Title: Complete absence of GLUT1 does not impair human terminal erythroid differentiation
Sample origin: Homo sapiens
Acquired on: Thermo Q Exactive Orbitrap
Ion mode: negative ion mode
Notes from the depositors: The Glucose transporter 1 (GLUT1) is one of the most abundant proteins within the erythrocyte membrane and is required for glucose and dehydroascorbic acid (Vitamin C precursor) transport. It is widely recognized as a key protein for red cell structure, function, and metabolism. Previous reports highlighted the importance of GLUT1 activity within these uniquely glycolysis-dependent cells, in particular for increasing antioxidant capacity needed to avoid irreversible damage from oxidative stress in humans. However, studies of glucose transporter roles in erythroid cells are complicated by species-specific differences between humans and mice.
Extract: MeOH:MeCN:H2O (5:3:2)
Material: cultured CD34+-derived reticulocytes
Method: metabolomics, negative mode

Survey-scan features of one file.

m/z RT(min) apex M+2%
191.1067 2.23 1.3e4 -
744.5507 2.23 1.3e4 -
521.2187 2.23 1.2e4 -
531.2476 2.23 1.1e4 -
378.2755 2.23 1.1e4 -
612.3302 2.23 9.1e3 -
142.0494 2.23 6.8e3 -
98.0231 2.23 6.5e3 -
285.2431 2.24 1.5e4 -
611.3284 2.24 1.4e4 -
379.2155 2.24 1.3e4 -
441.2626 2.24 1.3e4 -
527.2523 2.24 1.3e4 -
443.1931 2.24 9.3e3 -
823.5395 2.24 7.2e3 -
281.2119 2.24 7.0e3 -
468.2886 2.24 5.0e4 -
526.2932 2.24 1.1e4 -
754.5698 2.24 7.3e3 -
821.5327 2.25 4.2e4 -
283.2275 2.25 3.4e4 -
620.3440 2.25 2.8e4 -
557.3476 2.25 2.2e4 -
593.3245 2.25 2.1e4 -
786.5058 2.25 1.6e4 -
472.2584 2.25 1.3e4 -
672.4195 2.25 1.2e4 -
786.6715 2.25 1.2e4 -
109.0392 2.25 5.2e3 -
311.2225 2.25 6.9e3 -
465.3365 2.26 6.4e3 -
528.2723 2.27 5.0e4 -
771.5172 2.27 3.7e4 -
427.2180 2.27 2.8e4 -
403.2881 2.27 2.5e4 -
687.4113 2.27 2.4e4 -
529.1378 2.27 2.3e4 -
847.5477 2.27 1.9e4 -
833.5176 2.27 1.9e4 -
136.8973 2.27 1.8e4 -
